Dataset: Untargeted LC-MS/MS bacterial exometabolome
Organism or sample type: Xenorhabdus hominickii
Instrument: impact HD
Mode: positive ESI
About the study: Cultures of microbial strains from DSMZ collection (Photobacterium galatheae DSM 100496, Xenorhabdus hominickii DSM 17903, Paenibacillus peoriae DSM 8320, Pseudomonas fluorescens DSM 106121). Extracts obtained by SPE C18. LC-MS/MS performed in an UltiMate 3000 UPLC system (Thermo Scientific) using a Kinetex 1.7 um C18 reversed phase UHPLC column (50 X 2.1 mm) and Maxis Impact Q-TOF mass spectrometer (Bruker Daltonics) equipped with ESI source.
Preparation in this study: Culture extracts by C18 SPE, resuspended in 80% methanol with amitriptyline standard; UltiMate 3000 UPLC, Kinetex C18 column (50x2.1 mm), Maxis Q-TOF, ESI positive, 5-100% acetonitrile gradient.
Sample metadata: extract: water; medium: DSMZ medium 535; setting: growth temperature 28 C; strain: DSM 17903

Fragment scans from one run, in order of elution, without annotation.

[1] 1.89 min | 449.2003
peak	Peak m/z	Abund
1	104.0093	61
2	116.0294	85
3	130.0479	63
4	141.0296	28
5	157.0641	30
6	175.0776	79
7	185.0630	100
8	203.0760	58
9	247.0895	37
10	316.1171	15

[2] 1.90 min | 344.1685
peak	Peak m/z	Abund
1	84.0318	64
2	86.0489	100
3	116.0295	100
4	129.0640	75
5	130.0475	46
6	173.0984	73
7	183.0829	44
8	201.0967	72
9	227.0788	46
10	262.1219	42

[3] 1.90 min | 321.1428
peak	Peak m/z	Abund
1	110.0292	100
2	116.0298	48
3	129.0639	23
4	155.0585	10
5	156.0414	10
6	188.0411	12
7	248.1293	10
8	266.1404	15
9	272.1184	21
10	313.1702	12

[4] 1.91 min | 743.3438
peak	Peak m/z	Abund
1	129.0638	33
2	247.0898	24
3	351.1563	8
4	368.1816	11
5	469.2334	12
6	479.2188	20
7	480.2188	10
8	497.2307	100
9	498.2342	24
10	743.3441	51

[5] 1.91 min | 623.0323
peak	Peak m/z	Abund
1	259.0718	10
2	393.9611	15
3	413.9680	10
4	415.9650	9
5	455.9810	12
6	475.9875	16
7	477.9841	29
8	540.0035	80
9	558.0137	26
10	623.0320	100

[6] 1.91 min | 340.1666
peak	Peak m/z	Abund
1	83.9959	53
2	110.0290	100
3	130.0116	67
4	155.0581	47
5	227.0781	47
6	258.1345	52
7	266.1054	93
8	286.1327	85
9	305.1212	47
10	323.1296	77

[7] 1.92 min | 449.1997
peak	Peak m/z	Abund
1	104.0094	62
2	116.0298	78
3	130.0481	66
4	141.0289	26
5	157.0644	26
6	175.0767	68
7	185.0633	100
8	203.0758	52
9	205.0747	12
10	247.0887	31

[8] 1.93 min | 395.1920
peak	Peak m/z	Abund
1	86.0500	15
2	100.0676	9
3	116.0304	9
4	128.0685	100
5	129.0699	12
6	162.0440	9
7	213.0982	21
8	230.1152	28
9	233.1264	7
10	275.1410	18

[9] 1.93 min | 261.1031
peak	Peak m/z	Abund
1	98.9307	90
2	107.0058	100
3	110.0283	31
4	113.0295	22
5	116.9449	42
6	120.0410	30
7	134.9591	23
8	136.0383	97
9	154.0397	39
10	155.0478	24

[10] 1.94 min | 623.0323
peak	Peak m/z	Abund
1	393.9609	15
2	413.9682	10
3	415.9619	10
4	455.9807	13
5	475.9875	16
6	477.9843	30
7	540.0031	80
8	541.0057	11
9	558.0137	31
10	623.0325	100

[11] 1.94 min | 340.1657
peak	Peak m/z	Abund
1	70.0132	39
2	83.9964	48
3	110.0286	100
4	130.0119	61
5	155.0577	54
6	235.0599	39
7	266.1060	76
8	286.1342	60
9	305.1198	39
10	323.1318	62

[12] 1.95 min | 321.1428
peak	Peak m/z	Abund
1	84.0330	15
2	110.0286	100
3	116.0295	52
4	129.0643	19
5	188.0426	12
6	226.1040	15
7	248.1267	12
8	266.1404	20
9	272.1174	13
10	313.1735	11

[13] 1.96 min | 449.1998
peak	Peak m/z	Abund
1	104.0092	58
2	116.0299	76
3	130.0480	65
4	141.0300	26
5	157.0639	31
6	175.0769	76
7	185.0623	100
8	203.0757	51
9	247.0898	32
10	316.1176	14

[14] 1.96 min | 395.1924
peak	Peak m/z	Abund
1	86.0486	13
2	100.0676	6
3	128.0683	100
4	129.0705	8
5	162.0430	7
6	213.0974	10
7	230.1156	23
8	233.1254	5
9	275.1421	15
10	311.1446	8

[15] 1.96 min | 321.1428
peak	Peak m/z	Abund
1	70.0137	12
2	84.0331	18
3	110.0296	100
4	116.0304	48
5	129.0638	23
6	155.0584	10
7	226.1032	10
8	266.1414	23
9	272.1167	12
10	313.1700	9

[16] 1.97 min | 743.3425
peak	Peak m/z	Abund
1	129.0635	49
2	240.1108	8
3	247.0895	31
4	351.1538	10
5	368.1819	15
6	469.2355	16
7	479.2165	19
8	497.2310	100
9	498.2335	22
10	743.3435	54

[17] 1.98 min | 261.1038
peak	Peak m/z	Abund
1	91.0078	22
2	98.9308	100
3	107.0058	100
4	110.0290	27
5	116.9452	45
6	120.0400	50
7	134.9586	38
8	136.0387	92
9	154.0404	59
10	155.0474	30

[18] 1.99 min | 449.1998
peak	Peak m/z	Abund
1	104.0095	55
2	116.0297	65
3	130.0477	57
4	141.0297	20
5	157.0638	24
6	173.0976	14
7	175.0770	61
8	185.0630	100
9	203.0759	49
10	247.0897	33

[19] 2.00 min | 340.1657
peak	Peak m/z	Abund
1	70.0130	43
2	110.0290	100
3	130.0117	42
4	155.0584	49
5	227.0795	35
6	235.0598	36
7	266.1057	79
8	286.1329	44
9	305.1200	35
10	323.1325	76

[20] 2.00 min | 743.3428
peak	Peak m/z	Abund
1	129.0634	49
2	247.0895	30
3	368.1814	16
4	469.2323	15
5	479.2207	25
6	480.2155	8
7	497.2310	100
8	498.2332	26
9	499.2336	7
10	743.3447	70

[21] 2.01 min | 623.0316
peak	Peak m/z	Abund
1	197.1008	11
2	259.0718	12
3	393.9591	18
4	415.9618	11
5	455.9798	15
6	475.9868	16
7	477.9838	33
8	540.0032	82
9	558.0137	33
10	623.0316	100

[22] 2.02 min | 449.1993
peak	Peak m/z	Abund
1	104.0090	59
2	116.0299	74
3	130.0477	70
4	141.0298	30
5	157.0636	29
6	173.0977	29
7	175.0771	71
8	185.0629	100
9	203.0757	51
10	247.0895	30

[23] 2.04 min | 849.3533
peak	Peak m/z	Abund
1	229.1314	71
2	231.0737	39
3	245.0562	64
4	262.0823	53
5	346.1131	54
6	358.1510	42
7	375.1758	38
8	475.1637	100
9	588.2498	62
10	849.3543	84

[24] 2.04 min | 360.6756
peak	Peak m/z	Abund
1	86.0488	35
2	110.0287	100
3	116.0294	69
4	129.0635	91
5	156.0423	24
6	163.0434	20
7	176.0854	22
8	197.0997	21
9	199.0798	21
10	226.0959	29

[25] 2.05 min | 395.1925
peak	Peak m/z	Abund
1	86.0490	13
2	116.0289	6
3	128.0684	100
4	129.0710	9
5	162.0435	6
6	213.0987	11
7	230.1156	23
8	233.1260	5
9	275.1421	14
10	311.1460	6

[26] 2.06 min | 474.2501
peak	Peak m/z	Abund
1	86.0483	27
2	102.0111	28
3	187.0790	29
4	201.0961	80
5	209.0306	36
6	212.0651	45
7	217.0566	33
8	229.0943	100
9	245.0559	29
10	246.1223	37

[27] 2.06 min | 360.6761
peak	Peak m/z	Abund
1	70.0134	18
2	83.9965	17
3	84.0328	17
4	86.0484	28
5	110.0288	100
6	116.0298	56
7	129.0639	78
8	156.0433	20
9	176.0875	19
10	199.0799	16

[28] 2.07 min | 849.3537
peak	Peak m/z	Abund
1	229.1311	65
2	245.0555	63
3	247.0891	41
4	262.0844	70
5	346.1128	54
6	358.1501	41
7	475.1616	100
8	588.2500	75
9	615.2802	42
10	849.3560	74

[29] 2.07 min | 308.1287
peak	Peak m/z	Abund
1	70.0132	25
2	83.9960	25
3	84.0331	29
4	129.0637	100
5	181.0688	20
6	205.0699	13
7	209.0670	19
8	222.0985	36
9	240.1112	45
10	286.1208	19

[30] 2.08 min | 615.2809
peak	Peak m/z	Abund
1	129.0639	13
2	150.0239	10
3	209.0659	7
4	222.0994	6
5	240.1118	15
6	247.0896	100
7	248.0925	13
8	351.1541	11
9	369.1656	19
10	615.2811	26

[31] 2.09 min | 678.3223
peak	Peak m/z	Abund
1	235.0640	34
2	244.1070	75
3	245.0546	31
4	304.0879	37
5	322.0993	56
6	332.1312	100
7	407.1954	27
8	417.1793	35
9	435.1912	46
10	678.3231	44

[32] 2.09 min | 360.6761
peak	Peak m/z	Abund
1	70.0134	18
2	83.9963	14
3	84.0320	17
4	86.0487	26
5	110.0292	100
6	116.0297	67
7	129.0637	84
8	156.0441	13
9	176.0870	19
10	289.1405	14

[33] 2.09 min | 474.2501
peak	Peak m/z	Abund
1	86.0488	32
2	102.0107	40
3	156.0431	40
4	187.0793	35
5	201.0964	84
6	212.0674	50
7	217.0577	33
8	229.0944	100
9	229.1307	36
10	246.1237	32

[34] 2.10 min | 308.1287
peak	Peak m/z	Abund
1	70.0134	18
2	83.9958	19
3	84.0326	27
4	129.0638	100
5	139.0492	18
6	195.0843	25
7	205.0708	22
8	222.0993	47
9	240.1113	60
10	286.1221	21

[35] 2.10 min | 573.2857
peak	Peak m/z	Abund
1	187.0789	100
2	197.1003	15
3	199.0807	42
4	217.0570	16
5	227.0790	84
6	268.0731	47
7	286.0851	21
8	330.1521	16
9	340.1721	20
10	573.2873	18

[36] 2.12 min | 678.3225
peak	Peak m/z	Abund
1	235.0631	42
2	244.1075	97
3	245.0543	31
4	304.0879	48
5	322.0997	77
6	332.1310	100
7	407.1950	35
8	417.1788	48
9	435.1922	67
10	678.3224	55

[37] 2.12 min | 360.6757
peak	Peak m/z	Abund
1	70.0130	17
2	84.0327	21
3	86.0483	21
4	110.0290	100
5	116.0296	70
6	129.0640	86
7	156.0435	15
8	176.0876	22
9	226.0939	17
10	289.1410	16

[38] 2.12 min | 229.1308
peak	Peak m/z	Abund
1	70.0132	48
2	86.0493	39
3	116.0302	100
4	117.0348	3
5	129.0645	7
6	139.9659	3
7	149.0226	3

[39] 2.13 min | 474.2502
peak	Peak m/z	Abund
1	102.0105	40
2	132.0639	32
3	187.0788	30
4	201.0963	77
5	212.0661	33
6	214.0924	36
7	229.0954	100
8	229.1318	41
9	243.1121	49
10	244.0703	45

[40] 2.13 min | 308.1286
peak	Peak m/z	Abund
1	70.0136	19
2	83.9959	22
3	84.0327	27
4	129.0640	100
5	139.0862	15
6	195.0851	15
7	205.0718	15
8	222.0992	42
9	240.1113	42
10	286.1232	19

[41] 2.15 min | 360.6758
peak	Peak m/z	Abund
1	70.0133	13
2	84.0324	15
3	86.0487	13
4	110.0292	100
5	116.0296	64
6	129.0639	74
7	156.0432	13
8	176.0888	20
9	226.0945	17
10	289.1420	17

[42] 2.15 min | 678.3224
peak	Peak m/z	Abund
1	235.0634	34
2	244.1077	91
3	245.0547	27
4	304.0880	38
5	322.0996	71
6	332.1313	100
7	407.1946	29
8	417.1798	36
9	435.1917	49
10	678.3228	41

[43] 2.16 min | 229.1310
peak	Peak m/z	Abund
1	70.0131	69
2	71.0160	5
3	84.0336	14
4	86.0484	63
5	87.0504	4
6	110.0314	6
7	116.0297	100
8	117.0336	5
9	129.0645	5
10	175.9911	4

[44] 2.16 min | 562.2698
peak	Peak m/z	Abund
1	86.0482	39
2	173.0973	83
3	187.1152	74
4	197.1011	100
5	201.0957	39
6	215.0774	66
7	215.1136	68
8	249.0504	96
9	296.1799	45
10	348.1272	43

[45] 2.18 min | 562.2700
peak	Peak m/z	Abund
1	86.0487	44
2	173.0977	86
3	187.1151	65
4	197.1008	100
5	201.0965	40
6	215.0772	59
7	215.1139	73
8	249.0505	93
9	296.1792	36
10	348.1271	39

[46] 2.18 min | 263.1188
peak	Peak m/z	Abund
1	70.0135	7
2	91.0076	3
3	103.0104	11
4	110.0294	3
5	116.0299	26
6	120.0405	100
7	121.0436	10

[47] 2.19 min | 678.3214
peak	Peak m/z	Abund
1	235.0641	37
2	244.1075	100
3	245.0547	30
4	304.0881	39
5	322.0999	80
6	332.1317	87
7	407.1955	30
8	417.1801	31
9	435.1917	52
10	678.3233	41

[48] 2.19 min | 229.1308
peak	Peak m/z	Abund
1	70.0132	63
2	84.0331	11
3	86.0496	60
4	87.0532	6
5	116.0294	100
6	117.0328	4
7	129.0650	5

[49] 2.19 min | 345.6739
peak	Peak m/z	Abund
1	84.0325	56
2	86.0484	96
3	110.0295	68
4	116.0295	84
5	129.0643	100
6	173.0970	63
7	200.1131	48
8	201.0963	86
9	227.0855	39
10	262.1205	47

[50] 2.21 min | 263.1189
peak	Peak m/z	Abund
1	70.0127	5
2	103.0104	13
3	116.0294	22
4	120.0404	100
5	121.0443	8

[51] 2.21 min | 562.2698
peak	Peak m/z	Abund
1	86.0486	40
2	173.0975	81
3	187.1149	67
4	197.1009	100
5	201.0963	42
6	215.0772	65
7	215.1141	71
8	249.0500	98
9	296.1803	37
10	348.1274	39

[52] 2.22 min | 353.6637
peak	Peak m/z	Abund
1	86.0489	26
2	104.0093	27
3	127.0475	100
4	129.0634	28
5	130.0481	35
6	147.0777	68
7	175.0592	44
8	201.0965	23
9	245.0554	22
10	260.1761	41

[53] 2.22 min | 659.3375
peak	Peak m/z	Abund
1	132.0392	32
2	171.0813	38
3	243.0864	79
4	259.0723	30
5	276.0998	46
6	355.1109	38
7	373.1240	52
8	384.2131	52
9	390.1530	57
10	659.3375	100

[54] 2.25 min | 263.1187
peak	Peak m/z	Abund
1	70.0130	5
2	103.0104	12
3	116.0295	24
4	120.0406	100
5	121.0443	9

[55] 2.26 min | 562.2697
peak	Peak m/z	Abund
1	86.0486	40
2	173.0978	100
3	187.1155	70
4	197.1011	95
5	201.0963	42
6	215.0770	61
7	215.1142	79
8	249.0504	91
9	296.1797	40
10	348.1280	39

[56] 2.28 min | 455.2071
peak	Peak m/z	Abund
1	70.0132	14
2	83.9962	5
3	167.0498	8
4	169.1018	7
5	195.0485	7
6	203.0757	3
7	213.0612	6
8	215.1138	100
9	216.1168	11
10	241.0593	4

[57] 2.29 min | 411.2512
peak	Peak m/z	Abund
1	70.0132	10
2	72.0297	4
3	116.0294	17
4	129.0633	4
5	171.1178	12
6	213.0979	100
7	214.1010	12

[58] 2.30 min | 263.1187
peak	Peak m/z	Abund
1	70.0133	6
2	103.0105	12
3	116.0298	24
4	120.0407	100
5	121.0441	7

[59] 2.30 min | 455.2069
peak	Peak m/z	Abund
1	70.0133	13
2	83.9964	5
3	167.0494	7
4	169.1023	7
5	195.0487	7
6	203.0752	4
7	213.0618	6
8	215.1139	100
9	216.1173	12
10	241.0591	4

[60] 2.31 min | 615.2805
peak	Peak m/z	Abund
1	129.0642	16
2	150.0235	11
3	209.0651	6
4	215.1142	7
5	240.1112	17
6	247.0893	100
7	248.0923	15
8	351.1529	12
9	369.1649	19
10	615.2812	30

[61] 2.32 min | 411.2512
peak	Peak m/z	Abund
1	70.0130	10
2	72.0294	5
3	116.0298	17
4	129.0641	4
5	171.1181	11
6	213.0979	100
7	214.1012	13

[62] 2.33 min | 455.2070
peak	Peak m/z	Abund
1	70.0134	15
2	83.9965	7
3	102.0108	4
4	167.0493	9
5	169.1018	7
6	195.0485	7
7	213.0618	6
8	215.1138	100
9	216.1170	12
10	241.0589	4

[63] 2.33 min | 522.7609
peak	Peak m/z	Abund
1	86.0489	35
2	129.0640	20
3	148.0254	28
4	157.0634	20
5	185.0634	27
6	235.0691	36
7	240.1120	19
8	242.1278	24
9	332.1313	100
10	472.2339	29

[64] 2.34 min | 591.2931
peak	Peak m/z	Abund
1	110.0292	28
2	185.0626	23
3	215.1137	56
4	223.1312	43
5	235.0693	25
6	251.1292	26
7	332.1310	100
8	333.1349	16
9	424.7092	28
10	591.2935	58

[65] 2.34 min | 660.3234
peak	Peak m/z	Abund
1	133.0232	27
2	171.0815	29
3	216.0726	21
4	244.0706	100
5	258.0876	27
6	259.0728	29
7	276.1005	28
8	374.1087	38
9	391.1359	60
10	660.3228	76

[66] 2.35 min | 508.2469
peak	Peak m/z	Abund
1	110.0289	100
2	136.0385	50
3	169.1018	75
4	197.1008	46
5	227.0899	61
6	233.1050	33
7	261.1035	32
8	344.1687	55
9	391.1978	32
10	508.2471	57

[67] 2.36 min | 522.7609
peak	Peak m/z	Abund
1	86.0488	34
2	148.0254	28
3	185.0626	28
4	235.0696	36
5	240.1120	19
6	242.1275	26
7	332.1312	100
8	333.1350	18
9	373.1606	18
10	472.2350	29

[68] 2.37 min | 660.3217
peak	Peak m/z	Abund
1	133.0232	30
2	157.0635	20
3	171.0817	26
4	244.0712	100
5	258.0881	23
6	259.0721	31
7	276.1001	25
8	374.1085	41
9	391.1364	60
10	660.3220	71

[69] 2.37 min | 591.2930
peak	Peak m/z	Abund
1	110.0291	27
2	185.0628	24
3	215.1138	25
4	223.1310	39
5	235.0693	24
6	251.1289	26
7	332.1312	100
8	333.1344	15
9	424.7087	26
10	591.2943	67

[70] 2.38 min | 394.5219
peak	Peak m/z	Abund
1	83.9961	31
2	84.0324	31
3	102.0109	29
4	110.0289	100
5	129.0635	39
6	130.0113	47
7	148.0252	53
8	223.1313	95
9	251.1290	44
10	361.1859	30

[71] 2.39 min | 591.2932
peak	Peak m/z	Abund
1	110.0290	24
2	185.0630	23
3	223.1312	43
4	235.0695	26
5	251.1293	28
6	332.1315	100
7	333.1343	15
8	411.7185	13
9	424.7092	24
10	591.2936	71

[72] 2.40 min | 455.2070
peak	Peak m/z	Abund
1	70.0132	14
2	83.9961	7
3	102.0111	4
4	167.0497	8
5	169.1022	8
6	195.0482	8
7	213.0621	7
8	215.1136	100
9	216.1171	12
10	241.0592	5

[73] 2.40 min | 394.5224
peak	Peak m/z	Abund
1	70.0132	38
2	83.9961	33
3	84.0326	32
4	110.0290	92
5	129.0638	38
6	130.0114	44
7	148.0253	50
8	223.1311	100
9	251.1294	46
10	361.1866	34

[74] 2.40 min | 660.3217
peak	Peak m/z	Abund
1	133.0233	32
2	157.0641	42
3	171.0819	27
4	244.0709	100
5	259.0723	30
6	276.0995	29
7	332.1312	56
8	374.1084	38
9	391.1358	57
10	660.3220	72

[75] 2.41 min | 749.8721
peak	Peak m/z	Abund
1	215.1139	100
2	216.1176	12
3	243.1117	16
4	314.1560	36
5	332.1310	24
6	385.2341	14
7	413.2304	19
8	455.2074	16
9	542.2785	14
10	713.3848	14

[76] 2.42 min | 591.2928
peak	Peak m/z	Abund
1	110.0291	25
2	185.0628	24
3	223.1313	42
4	235.0696	26
5	251.1289	27
6	332.1314	100
7	333.1346	17
8	424.7090	27
9	425.2105	14
10	591.2941	73

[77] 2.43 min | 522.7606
peak	Peak m/z	Abund
1	70.0132	11
2	86.0489	13
3	116.0296	12
4	129.0641	9
5	132.0389	9
6	217.0932	100
7	218.0964	10
8	243.0862	9
9	263.1193	25
10	332.1311	18

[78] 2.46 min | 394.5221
peak	Peak m/z	Abund
1	70.0131	43
2	83.9961	43
3	84.0327	39
4	110.0289	100
5	129.0641	43
6	130.0119	49
7	148.0253	45
8	223.1311	100
9	245.0918	45
10	251.1290	45

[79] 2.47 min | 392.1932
peak	Peak m/z	Abund
1	70.0133	56
2	83.9961	44
3	84.0327	54
4	110.0291	100
5	129.0636	64
6	130.0115	48
7	148.0252	45
8	223.1308	94
9	245.0917	67
10	251.1293	44

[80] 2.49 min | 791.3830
peak	Peak m/z	Abund
1	187.1154	70
2	215.1137	89
3	262.0831	34
4	316.1352	41
5	431.2063	100
6	502.2825	42
7	512.2687	35
8	530.2793	54
9	659.3254	31
10	791.3832	64

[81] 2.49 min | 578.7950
peak	Peak m/z	Abund
1	70.0130	7
2	217.0934	100
3	218.0963	11
4	229.1309	21
5	263.1189	14
6	332.1148	8
7	350.1248	9
8	376.1811	10
9	469.1999	8
10	578.7961	22

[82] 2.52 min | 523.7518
peak	Peak m/z	Abund
1	70.0132	8
2	86.0489	5
3	129.0637	7
4	133.0231	9
5	199.0809	6
6	217.0934	100
7	218.0966	11
8	244.0710	10
9	244.1070	8
10	359.1075	5

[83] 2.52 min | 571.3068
peak	Peak m/z	Abund
1	70.0132	6
2	133.0231	5
3	197.1006	6
4	213.0614	12
5	215.1138	45
6	216.1169	4
7	230.0902	100
8	231.0932	12
9	243.1116	25
10	329.1676	7

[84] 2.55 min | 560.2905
peak	Peak m/z	Abund
1	70.0132	5
2	86.0486	7
3	169.1011	4
4	203.0761	40
5	204.0789	4
6	217.0933	100
7	218.0967	12
8	231.0740	51
9	232.0772	6
10	330.1888	5

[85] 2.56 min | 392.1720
peak	Peak m/z	Abund
1	70.0133	42
2	83.9959	19
3	110.0290	24
4	120.0407	46
5	136.0384	24
6	166.0543	27
7	181.0674	100
8	209.0663	38
9	245.0919	31
10	263.1194	44

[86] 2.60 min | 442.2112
peak	Peak m/z	Abund
1	86.0488	35
2	102.0110	42
3	110.0292	57
4	116.0296	41
5	140.0341	38
6	203.0760	100
7	217.0569	79
8	235.0958	35
9	245.0549	77
10	253.1083	42

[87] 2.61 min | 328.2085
peak	Peak m/z	Abund
1	70.0131	32
2	72.0295	6
3	86.0488	5
4	169.1020	6
5	183.1197	5
6	215.1137	23
7	229.1312	100
8	230.1344	9

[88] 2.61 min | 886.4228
peak	Peak m/z	Abund
1	296.1067	8
2	324.1406	25
3	437.2310	16
4	522.2164	9
5	551.2808	8
6	653.3147	23
7	670.3424	100
8	671.3410	46
9	672.3396	12
10	886.4213	34

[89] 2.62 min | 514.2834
peak	Peak m/z	Abund
1	70.0133	18
2	155.0476	60
3	169.1021	22
4	187.0422	22
5	197.1011	25
6	243.1117	32
7	284.1060	85
8	415.2102	100
9	416.2128	24
10	514.2838	37

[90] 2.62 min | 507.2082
peak	Peak m/z	Abund
1	104.0094	58
2	132.0638	34
3	170.0320	17
4	188.0453	62
5	201.0965	29
6	233.0722	100
7	245.0547	19
8	247.1077	40
9	261.0706	37
10	376.1060	24

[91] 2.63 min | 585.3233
peak	Peak m/z	Abund
1	131.0800	19
2	199.0806	31
3	226.0949	61
4	227.0793	47
5	229.0947	27
6	344.1688	100
7	345.1719	19
8	355.1490	28
9	472.2348	52
10	585.3235	44

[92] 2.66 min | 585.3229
peak	Peak m/z	Abund
1	86.0487	13
2	131.0798	20
3	199.0804	34
4	226.0949	17
5	227.0789	52
6	229.0943	25
7	242.1277	13
8	344.1684	100
9	345.1716	19
10	472.2347	12

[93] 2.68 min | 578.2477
peak	Peak m/z	Abund
1	127.0476	58
2	132.0637	22
3	136.0386	21
4	175.0594	100
5	201.0967	20
6	203.0586	46
7	229.0943	61
8	245.0553	21
9	247.1047	25
10	300.1390	30

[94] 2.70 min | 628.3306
peak	Peak m/z	Abund
1	155.0479	21
2	186.0949	21
3	187.0425	8
4	243.1122	15
5	256.1084	7
6	284.1065	46
7	285.1093	7
8	318.1514	6
9	415.2108	100
10	416.2137	22

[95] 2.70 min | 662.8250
peak	Peak m/z	Abund
1	110.0291	26
2	116.0296	19
3	203.0760	70
4	231.0745	39
5	245.0550	20
6	253.1087	26
7	346.1118	27
8	475.1617	18
9	605.2935	22
10	662.8262	100

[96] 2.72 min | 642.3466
peak	Peak m/z	Abund
1	115.0453	11
2	198.0965	19
3	226.0950	77
4	227.0978	10
5	355.1492	38
6	357.1644	13
7	375.1768	9
8	455.2085	15
9	472.2352	100
10	473.2381	24

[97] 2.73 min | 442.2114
peak	Peak m/z	Abund
1	102.0109	54
2	110.0292	90
3	116.0298	57
4	129.0639	52
5	140.0341	44
6	203.0761	100
7	217.0572	74
8	235.0963	47
9	245.0551	82
10	253.1087	51

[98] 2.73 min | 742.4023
peak	Peak m/z	Abund
1	284.1064	51
2	369.2020	16
3	383.1823	47
4	397.1992	42
5	468.2762	22
6	496.2727	52
7	497.2752	15
8	595.3450	17
9	643.3317	26
10	742.4027	100

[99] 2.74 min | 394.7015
peak	Peak m/z	Abund
1	83.9963	47
2	86.0489	73
3	102.0113	57
4	132.0640	74
5	197.1011	43
6	241.1071	74
7	243.1117	50
8	269.1053	37
9	286.1335	100
10	371.2295	98

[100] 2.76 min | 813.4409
peak	Peak m/z	Abund
1	183.1199	18
2	211.1183	27
3	217.0933	43
4	312.1762	89
5	318.1511	40
6	528.2996	100
7	529.3026	28
8	597.3242	57
9	598.3271	18
10	813.4413	25

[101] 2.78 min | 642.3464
peak	Peak m/z	Abund
1	115.0449	12
2	198.0964	22
3	226.0944	87
4	227.0810	14
5	355.1488	40
6	356.1402	14
7	357.1639	15
8	455.2066	19
9	472.2345	100
10	473.2299	35

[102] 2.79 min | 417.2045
peak	Peak m/z	Abund
1	70.0131	13
2	116.0296	13
3	120.0405	17
4	127.0477	98
5	128.0509	7
6	155.0477	100
7	156.0511	8
8	217.1085	6
9	274.1363	5
10	302.1331	8

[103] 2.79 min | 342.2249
peak	Peak m/z	Abund
1	70.0132	24
2	86.0489	14
3	116.0297	5
4	183.1199	9
5	229.1312	100
6	230.1339	10

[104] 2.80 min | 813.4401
peak	Peak m/z	Abund
1	211.1179	32
2	217.0929	53
3	244.1072	54
4	302.1334	32
5	312.1763	100
6	318.1502	44
7	417.2053	37
8	528.3002	92
9	597.3234	51
10	813.4415	57

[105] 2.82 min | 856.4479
peak	Peak m/z	Abund
1	284.1061	47
2	369.2018	15
3	397.1986	47
4	398.2018	10
5	496.2724	24
6	610.3199	10
7	643.3308	100
8	644.3342	34
9	645.3359	7
10	856.4483	20

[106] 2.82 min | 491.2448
peak	Peak m/z	Abund
1	70.0132	18
2	136.0387	12
3	183.1200	10
4	201.0961	18
5	211.1183	12
6	233.1050	17
7	261.1028	9
8	263.1191	100
9	264.1220	18
10	279.1147	9

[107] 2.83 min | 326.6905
peak	Peak m/z	Abund
1	70.0132	28
2	86.0487	24
3	130.0116	23
4	147.0414	60
5	169.1022	47
6	185.1359	47
7	197.1006	16
8	213.1342	29
9	227.0786	24
10	244.1072	100

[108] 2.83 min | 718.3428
peak	Peak m/z	Abund
1	110.0289	29
2	116.0295	19
3	244.1085	19
4	245.0546	17
5	253.1077	17
6	341.1691	100
7	342.1721	21
8	457.1499	21
9	586.1982	15
10	718.3454	88

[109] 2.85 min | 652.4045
peak	Peak m/z	Abund
1	147.0414	10
2	169.1020	15
3	185.1357	6
4	197.1011	11
5	213.1344	13
6	244.1074	100
7	245.1101	14
8	310.1972	17
9	409.2728	5
10	440.2438	14

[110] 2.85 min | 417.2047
peak	Peak m/z	Abund
1	70.0133	14
2	116.0296	14
3	120.0406	18
4	127.0478	100
5	128.0508	7
6	155.0479	98
7	156.0507	9
8	217.1090	6
9	274.1352	5
10	302.1341	8

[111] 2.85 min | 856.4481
peak	Peak m/z	Abund
1	284.1060	53
2	369.2020	17
3	397.1987	49
4	398.2017	11
5	496.2719	24
6	611.3044	8
7	643.3309	100
8	644.3343	32
9	645.3364	8
10	856.4474	15

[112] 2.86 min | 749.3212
peak	Peak m/z	Abund
1	110.0288	43
2	253.1078	44
3	282.0892	75
4	310.0883	100
5	332.1312	85
6	344.1680	64
7	439.1394	90
8	567.2021	47
9	662.8260	48
10	746.3781	48

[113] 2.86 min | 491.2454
peak	Peak m/z	Abund
1	70.0133	29
2	116.0301	45
3	136.0386	74
4	183.1198	32
5	185.1361	29
6	211.1185	30
7	213.0976	32
8	233.1054	44
9	263.1194	100
10	279.1155	38

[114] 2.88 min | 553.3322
peak	Peak m/z	Abund
1	183.1199	14
2	211.1182	16
3	212.0777	39
4	229.1310	100
5	230.1341	13
6	309.1302	17
7	325.1723	19
8	343.1847	11
9	440.2435	20
10	553.3331	26

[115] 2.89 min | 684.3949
peak	Peak m/z	Abund
1	86.0488	7
2	215.1139	15
3	230.0901	100
4	231.0932	11
5	243.1120	86
6	244.1151	11
7	329.1679	8
8	356.2062	49
9	357.2092	10
10	455.2804	12

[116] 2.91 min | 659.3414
peak	Peak m/z	Abund
1	70.0132	5
2	171.0814	4
3	217.1087	22
4	245.0921	100
5	246.0956	12
6	268.1462	10
7	387.2291	4
8	392.1719	7
9	489.2300	17
10	490.2333	5

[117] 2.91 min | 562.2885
peak	Peak m/z	Abund
1	70.0131	5
2	104.0093	11
3	130.0479	6
4	175.0774	11
5	185.0627	21
6	203.0757	13
7	229.1311	100
8	230.1344	13
9	316.1175	5
10	360.1831	8

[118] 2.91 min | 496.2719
peak	Peak m/z	Abund
1	70.0130	37
2	169.0289	9
3	183.0471	18
4	183.1199	100
5	184.1229	11
6	238.0961	14
7	266.0939	100
8	267.0979	14
9	351.1905	88
10	352.1938	17
